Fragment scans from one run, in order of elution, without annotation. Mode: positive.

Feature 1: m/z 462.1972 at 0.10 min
(431.200, 36) (422.840, 5) (418.260, 6) (328.406, 6) (215.093, 14) (173.083, 10) (169.052, 6) (162.882, 5) (160.122, 6) (156.057, 5) (155.072, 100) (125.061, 7) (125.025, 6) (113.061, 9) (111.046, 20) (99.045, 19) (91.924, 6) (83.050, 6)

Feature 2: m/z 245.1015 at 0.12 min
(158.119, 13) (155.070, 77) (129.056, 8) (114.092, 100) (111.045, 21) (91.925, 6) (83.050, 13)

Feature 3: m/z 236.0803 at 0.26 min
(236.084, 20) (231.933, 15) (219.933, 11) (214.927, 8) (214.086, 7) (213.922, 100) (203.938, 21) (201.922, 26) (185.931, 4) (183.912, 18) (173.083, 4) (169.933, 21) (163.030, 6) (155.072, 15) (84.961, 5)

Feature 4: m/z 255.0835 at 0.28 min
(255.084, 100) (250.940, 12) (236.941, 6) (232.931, 7) (231.937, 34) (228.915, 12) (215.915, 8) (214.926, 8) (213.923, 82) (209.141, 7) (203.940, 7) (200.920, 11) (195.142, 23) (183.914, 9) (173.135, 7) (169.934, 5) (149.071, 6) (140.069, 13) (105.005, 5) (103.076, 10) (89.061, 11) (84.961, 6)

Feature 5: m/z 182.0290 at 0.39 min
(161.009, 4) (160.013, 12) (159.969, 12) (159.013, 100) (156.997, 8) (144.997, 15) (141.958, 8) (136.076, 6) (131.974, 25) (130.982, 18) (116.966, 14) (113.964, 44)

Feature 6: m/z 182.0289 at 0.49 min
(161.009, 4) (160.013, 11) (159.969, 22) (159.013, 100) (156.998, 7) (144.997, 14) (141.959, 14) (136.076, 7) (131.974, 43) (130.982, 21) (123.092, 4) (116.966, 13) (113.964, 78) (90.948, 6)

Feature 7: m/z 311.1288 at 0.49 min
(311.129, 100) (288.932, 2) (207.038, 16) (206.046, 4) (205.040, 39)

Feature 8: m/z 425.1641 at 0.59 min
(232.088, 13) (231.085, 100) (231.064, 7) (217.069, 62)

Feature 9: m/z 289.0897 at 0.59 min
(285.896, 14) (269.797, 13) (267.887, 51) (265.898, 13) (238.918, 9) (237.910, 31) (187.059, 14) (158.117, 100) (155.072, 12) (124.077, 11) (121.843, 9) (114.093, 59) (84.961, 9)

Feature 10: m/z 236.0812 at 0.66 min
(236.080, 24) (231.937, 16) (219.936, 11) (214.926, 8) (214.089, 7) (213.922, 100) (207.140, 9) (203.938, 21) (201.926, 24) (183.912, 17) (173.083, 7) (169.933, 22) (163.030, 10) (155.070, 16) (151.088, 5) (149.071, 13) (88.076, 22) (84.961, 7)

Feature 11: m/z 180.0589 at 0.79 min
(180.059, 100) (176.981, 10) (174.985, 22) (165.038, 3) (163.052, 6) (159.015, 2) (158.977, 27) (157.984, 3) (157.976, 3) (156.984, 3) (147.081, 2) (140.109, 1) (139.984, 4) (139.965, 3) (139.124, 3) (130.982, 25) (129.988, 3) (129.980, 7) (128.988, 3) (121.067, 3) (116.966, 7) (111.969, 15)

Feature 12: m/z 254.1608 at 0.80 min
(210.107, 8) (209.103, 60) (193.080, 11) (192.077, 100) (149.071, 6)

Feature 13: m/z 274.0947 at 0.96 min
(257.069, 81) (250.941, 20) (234.955, 25) (232.931, 16) (231.087, 31) (229.108, 17) (226.896, 36) (217.107, 36) (214.062, 100) (208.885, 16) (208.089, 14) (208.060, 17) (200.922, 17) (188.081, 58) (150.104, 17) (102.972, 15) (84.961, 66)

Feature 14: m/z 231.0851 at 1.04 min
(231.089, 100) (215.063, 1) (214.102, 1) (214.062, 7) (213.924, 1) (212.954, 1) (210.924, 2) (208.959, 10) (200.046, 2) (192.914, 2) (188.082, 1) (178.950, 1) (176.941, 1) (174.128, 1) (171.068, 3) (166.983, 1) (140.870, 1) (111.045, 1) (102.971, 1) (97.869, 1) (87.045, 1) (84.960, 4)

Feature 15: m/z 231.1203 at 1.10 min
(231.124, 100) (214.058, 3) (210.925, 1) (208.958, 5) (192.913, 1) (176.941, 1) (171.065, 4) (102.971, 1) (84.960, 3)

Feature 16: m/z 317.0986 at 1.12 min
(295.877, 7) (294.873, 21) (293.865, 11) (267.887, 22) (217.129, 23) (217.110, 7) (216.123, 100) (176.093, 20) (159.066, 20) (124.000, 5) (102.092, 11) (99.045, 6) (76.047, 5)

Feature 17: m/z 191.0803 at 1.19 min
(191.082, 9) (175.087, 9) (175.050, 7) (173.081, 11) (169.977, 5) (168.978, 11) (167.977, 100) (163.030, 7) (154.971, 5) (149.071, 21) (147.094, 6) (140.985, 7) (139.982, 69) (133.065, 8) (116.966, 49) (111.044, 7) (107.961, 7) (105.963, 17) (101.061, 6)

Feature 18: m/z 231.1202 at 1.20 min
(231.124, 100) (214.058, 3) (210.924, 1) (208.959, 4) (192.914, 1) (174.129, 1) (171.067, 2) (84.960, 2)

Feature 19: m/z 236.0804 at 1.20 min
(236.080, 20) (231.937, 18) (219.934, 9) (214.926, 7) (214.089, 6) (213.923, 100) (203.938, 20) (201.923, 21) (193.099, 5) (185.929, 4) (183.912, 20) (173.084, 5) (169.935, 23) (163.028, 8) (155.072, 16) (88.077, 6) (84.961, 6)

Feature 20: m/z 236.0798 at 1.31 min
(236.080, 24) (231.933, 20) (219.937, 10) (214.927, 9) (214.088, 8) (213.922, 100) (203.938, 22) (201.923, 20) (185.931, 6) (183.912, 18) (173.083, 5) (169.933, 16) (163.030, 8) (155.072, 18) (149.072, 4) (88.077, 6) (84.961, 7)

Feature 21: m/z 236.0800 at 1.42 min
(236.080, 27) (231.937, 16) (219.933, 9) (214.926, 9) (213.922, 100) (203.938, 23) (201.923, 20) (193.099, 5) (185.930, 5) (183.912, 21) (169.933, 23) (163.030, 8) (155.070, 21) (149.072, 5) (84.961, 4)

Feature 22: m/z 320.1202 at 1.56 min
(303.099, 76) (232.073, 100) (214.062, 73) (129.054, 22) (106.964, 18)

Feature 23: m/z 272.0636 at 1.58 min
(272.064, 100) (266.916, 17) (256.146, 6) (254.132, 5) (248.904, 6) (232.930, 8) (229.200, 4) (224.900, 4) (220.908, 4) (210.923, 7) (203.886, 4) (192.913, 9) (174.902, 5) (156.177, 25) (149.073, 6) (124.077, 7) (123.092, 66) (108.069, 4) (97.866, 4) (84.961, 19)

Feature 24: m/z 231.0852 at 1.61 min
(231.088, 100) (226.969, 3) (215.064, 2) (214.062, 8) (210.923, 6) (210.904, 2) (208.956, 20) (204.936, 4) (192.913, 12) (176.940, 3) (174.130, 3) (171.067, 4) (158.930, 2) (155.976, 2) (142.100, 2) (137.081, 2) (129.056, 3) (111.045, 4) (84.960, 18)

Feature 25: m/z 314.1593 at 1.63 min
(166.100, 7) (149.073, 27) (149.061, 4) (124.095, 8) (123.118, 4) (123.092, 100) (106.067, 5) (102.092, 19) (89.060, 4)

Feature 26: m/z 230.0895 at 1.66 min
(226.968, 18) (220.908, 24) (214.061, 54) (210.925, 49) (208.958, 79) (192.913, 82) (155.976, 23) (136.150, 13) (114.092, 12) (102.971, 26) (84.960, 100)

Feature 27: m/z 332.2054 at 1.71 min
(314.124, 30) (219.238, 34) (173.081, 100) (155.072, 49) (149.061, 73) (136.149, 32) (123.118, 50) (123.093, 80) (114.093, 39) (111.045, 44)

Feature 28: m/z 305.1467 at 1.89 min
(264.009, 34) (263.909, 30) (253.884, 82) (208.060, 31) (189.065, 31) (145.076, 100) (105.093, 19) (100.077, 24)

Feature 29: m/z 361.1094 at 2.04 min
(361.109, 100) (308.165, 2) (294.047, 1) (289.091, 12) (276.033, 1) (273.069, 2) (259.081, 2) (257.014, 1) (250.940, 2) (245.066, 2) (187.060, 2) (140.070, 2) (87.928, 1) (86.098, 7)

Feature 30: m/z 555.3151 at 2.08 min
(290.155, 16) (289.152, 100) (189.063, 5) (145.076, 14)

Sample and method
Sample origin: Homo sapiens
Mass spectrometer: Q Exactive
Study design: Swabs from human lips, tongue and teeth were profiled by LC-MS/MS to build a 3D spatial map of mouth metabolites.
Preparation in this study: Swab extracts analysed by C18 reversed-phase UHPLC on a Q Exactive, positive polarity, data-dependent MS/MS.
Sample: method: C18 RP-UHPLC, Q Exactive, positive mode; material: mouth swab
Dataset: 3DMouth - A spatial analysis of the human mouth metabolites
